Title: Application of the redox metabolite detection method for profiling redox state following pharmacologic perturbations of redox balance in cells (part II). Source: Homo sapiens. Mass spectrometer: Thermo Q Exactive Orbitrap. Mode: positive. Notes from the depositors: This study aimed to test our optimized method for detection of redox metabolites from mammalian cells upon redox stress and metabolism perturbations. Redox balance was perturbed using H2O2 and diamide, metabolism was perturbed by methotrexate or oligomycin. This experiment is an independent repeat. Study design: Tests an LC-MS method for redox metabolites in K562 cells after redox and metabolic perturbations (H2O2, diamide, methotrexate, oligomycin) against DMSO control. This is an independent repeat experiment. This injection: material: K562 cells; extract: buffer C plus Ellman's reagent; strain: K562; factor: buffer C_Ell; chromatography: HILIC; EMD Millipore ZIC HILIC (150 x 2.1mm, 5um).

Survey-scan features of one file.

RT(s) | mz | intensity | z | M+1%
368 | 144.081 | 3.1e5 | - | -
368 | 151.058 | 3.0e5 | - | -
368 | 132.081 | 2.2e5 | - | -
368 | 238.115 | 1.7e5 | - | -
368 | 158.068 | 1.7e5 | - | -
368 | 109.063 | 1.7e5 | - | -
368 | 151.055 | 1.2e5 | - | -
368 | 206.094 | 1.1e5 | - | -
368 | 166.107 | 1.1e5 | - | -
368 | 130.065 | 1.1e5 | - | -
368 | 244.056 | 9.4e4 | - | -
368 | 210.061 | 9.1e4 | - | -
368 | 117.057 | 8.3e4 | - | -
368 | 185.165 | 8.2e4 | - | -
368 | 560.469 | 8.0e4 | - | -
368 | 431.168 | 7.8e4 | - | -
368 | 561.302 | 7.7e4 | - | -
368 | 652.935 | 7.1e4 | - | -
368 | 417.245 | 6.9e4 | - | -
368 | 137.045 | 6.6e4 | - | -
370 | 150.052 | 2.8e5 | - | -
370 | 118.065 | 2.7e5 | - | -
370 | 112.112 | 1.9e5 | - | -
370 | 87.026 | 1.6e5 | - | -
370 | 155.068 | 1.4e5 | - | -
370 | 174.998 | 1.3e5 | - | -
370 | 150.050 | 1.2e5 | - | -
370 | 159.065 | 1.2e5 | - | -
370 | 143.073 | 8.9e4 | - | -
370 | 509.217 | 7.9e4 | - | -
370 | 105.037 | 7.5e4 | - | -
370 | 420.223 | 7.2e4 | - | -
370 | 400.243 | 6.8e4 | - | -
370 | 460.269 | 6.1e4 | - | -
370 | 193.143 | 5.5e4 | - | -
370 | 185.092 | 5.2e4 | - | -
372 | 168.077 | 7.1e5 | 1 | 10
372 | 243.052 | 6.5e5 | - | -
372 | 192.050 | 6.0e5 | - | -
372 | 156.077 | 3.9e5 | - | -
372 | 299.118 | 1.8e5 | - | -
372 | 162.997 | 1.4e5 | - | -
372 | 207.104 | 1.1e5 | - | -
372 | 208.118 | 9.5e4 | - | -
372 | 150.107 | 7.9e4 | - | -
372 | 154.086 | 7.1e4 | - | -
372 | 254.089 | 5.9e4 | - | -
372 | 265.179 | 5.5e4 | - | -
372 | 150.112 | 5.5e4 | - | -
374 | 138.055 | 5.9e5 | - | -
374 | 178.086 | 3.3e5 | - | -
374 | 185.064 | 9.5e4 | - | -
374 | 338.104 | 7.0e4 | - | -
374 | 538.163 | 6.2e4 | - | -
374 | 150.077 | 5.8e4 | - | -
374 | 214.099 | 5.5e4 | - | -
376 | 282.119 | 8.7e5 | - | -
376 | 601.334 | 3.5e5 | 1 | 35
376 | 234.982 | 1.1e5 | - | -
376 | 225.084 | 7.4e4 | - | -
376 | 163.075 | 6.1e4 | - | -
376 | 203.223 | 5.2e4 | - | -
378 | 182.190 | 2.2e5 | - | -
378 | 198.087 | 1.8e5 | - | -
378 | 165.051 | 1.2e5 | - | -
378 | 385.255 | 9.1e4 | - | -
378 | 569.985 | 7.6e4 | - | -
378 | 170.165 | 5.1e4 | - | -
381 | 257.053 | 2.9e5 | - | -
381 | 174.014 | 2.4e5 | - | -
381 | 184.060 | 2.0e5 | - | -
381 | 202.071 | 1.8e5 | - | -
381 | 283.122 | 1.3e5 | - | -
381 | 303.056 | 1.2e5 | - | -
381 | 140.002 | 9.7e4 | - | -
381 | 186.087 | 9.2e4 | - | -
381 | 199.063 | 9.1e4 | - | -
381 | 181.028 | 8.7e4 | - | -
383 | 709.196 | 4.2e5 | 1 | 47
383 | 413.141 | 3.2e5 | - | -
383 | 170.117 | 3.2e5 | - | -
383 | 423.187 | 2.4e5 | - | -
383 | 689.214 | 1.6e5 | - | -
383 | 677.242 | 1.6e5 | 2 | 84
383 | 181.053 | 1.5e5 | - | -
383 | 227.102 | 1.3e5 | - | -
383 | 357.249 | 8.2e4 | - | -
383 | 620.435 | 7.3e4 | - | -
383 | 266.074 | 7.0e4 | - | -
383 | 747.607 | 6.4e4 | - | -
383 | 124.024 | 5.8e4 | - | -
385 | 371.192 | 7.3e5 | - | -
385 | 397.013 | 7.2e5 | - | -
385 | 600.074 | 7.0e5 | - | -
385 | 262.128 | 6.5e5 | - | -
385 | 776.965 | 6.4e5 | 1 | 35
385 | 102.055 | 5.9e5 | - | -
385 | 253.129 | 5.6e5 | - | -
385 | 120.065 | 4.7e5 | - | -
385 | 204.043 | 4.2e5 | - | -
385 | 244.092 | 3.8e5 | - | -
385 | 245.149 | 3.7e5 | - | -
385 | 112.050 | 3.7e5 | - | -
385 | 392.057 | 3.7e5 | - | -
385 | 375.030 | 3.6e5 | - | -
385 | 203.102 | 3.6e5 | - | -
385 | 217.118 | 3.0e5 | - | -
385 | 230.113 | 3.0e5 | - | -
385 | 174.076 | 2.5e5 | - | -
385 | 196.097 | 2.1e5 | - | -
385 | 806.939 | 2.1e5 | - | -
385 | 161.092 | 1.9e5 | - | -
385 | 327.165 | 1.5e5 | - | -
385 | 201.087 | 1.3e5 | - | -
385 | 284.160 | 1.3e5 | - | -
385 | 271.038 | 9.9e4 | - | -
385 | 128.070 | 9.3e4 | - | -
385 | 610.182 | 9.2e4 | - | -
385 | 316.188 | 9.2e4 | - | -
385 | 147.076 | 9.1e4 | - | -
385 | 266.088 | 8.8e4 | - | -
385 | 257.149 | 7.6e4 | - | -
385 | 156.065 | 7.3e4 | - | -
385 | 142.050 | 7.2e4 | - | -
385 | 310.139 | 6.4e4 | - | -
385 | 132.065 | 5.5e4 | - | -
385 | 226.159 | 5.3e4 | - | -
387 | 190.107 | 8.1e5 | 1 | 11
387 | 159.076 | 4.3e5 | - | -
387 | 168.011 | 3.7e5 | - | -
387 | 268.090 | 3.6e5 | - | -
387 | 172.060 | 3.5e5 | - | -
387 | 144.065 | 2.0e5 | - | -
387 | 237.086 | 1.8e5 | - | -
387 | 248.112 | 1.6e5 | - | -
387 | 341.181 | 1.5e5 | - | -
387 | 146.081 | 1.4e5 | - | -
387 | 246.108 | 1.2e5 | - | -
387 | 391.026 | 1.2e5 | - | -
387 | 307.064 | 1.1e5 | - | -
387 | 90.055 | 8.9e4 | - | -
387 | 244.129 | 8.6e4 | - | -
387 | 526.431 | 5.7e4 | - | -
389 | 119.016 | 4.9e5 | - | -
389 | 410.968 | 2.8e5 | - | -
389 | 143.081 | 1.6e5 | - | -
389 | 176.037 | 1.4e5 | - | -
389 | 186.076 | 1.3e5 | - | -
389 | 136.043 | 8.8e4 | - | -
389 | 319.138 | 8.2e4 | - | -
391 | 428.275 | 1.6e5 | - | -
391 | 170.042 | 1.2e5 | - | -
391 | 224.112 | 1.1e5 | - | -
391 | 436.341 | 7.3e4 | - | -
391 | 185.165 | 5.7e4 | - | -
391 | 149.117 | 5.2e4 | - | -
391 | 141.138 | 4.8e4 | - | -
393 | 227.063 | 7.2e5 | 1 | 9
393 | 284.196 | 6.2e5 | - | -
393 | 106.050 | 4.8e5 | - | -
393 | 192.024 | 3.2e5 | - | -
393 | 250.139 | 2.1e5 | - | -
393 | 170.081 | 1.3e5 | - | -
393 | 347.036 | 1.2e5 | - | -
393 | 258.108 | 1.2e5 | - | -
393 | 337.030 | 1.0e5 | - | -
393 | 243.037 | 1.0e5 | - | -
393 | 187.071 | 9.0e4 | - | -
393 | 440.267 | 8.1e4 | - | -
393 | 88.039 | 7.6e4 | - | -
393 | 460.269 | 6.2e4 | - | -
393 | 158.081 | 5.2e4 | - | -
393 | 267.154 | 5.1e4 | - | -
393 | 333.334 | 4.8e4 | - | -
396 | 121.039 | 1.4e5 | - | -
396 | 188.091 | 1.1e5 | - | -
396 | 372.065 | 8.6e4 | - | -
396 | 364.136 | 5.7e4 | - | -
396 | 207.159 | 5.6e4 | - | -
396 | 256.175 | 5.2e4 | - | -
398 | 152.056 | 6.4e5 | - | -
398 | 188.055 | 4.0e5 | - | -
398 | 383.399 | 1.5e5 | 1 | 29
398 | 172.133 | 9.6e4 | - | -
398 | 346.054 | 9.4e4 | - | -
398 | 374.062 | 8.0e4 | - | -
398 | 160.097 | 6.8e4 | - | -
398 | 160.060 | 5.4e4 | - | -
398 | 170.970 | 4.9e4 | - | -
400 | 203.139 | 7.0e5 | 1 | 9
400 | 205.104 | 4.4e5 | - | -
400 | 243.060 | 4.4e5 | - | -
400 | 90.091 | 2.6e5 | - | -
400 | 145.072 | 2.0e5 | - | -
400 | 213.084 | 1.7e5 | - | -
400 | 285.199 | 1.0e5 | - | -
400 | 133.072 | 9.3e4 | - | -
400 | 198.124 | 9.2e4 | - | -
400 | 245.076 | 9.1e4 | - | -
400 | 228.083 | 8.5e4 | - | -
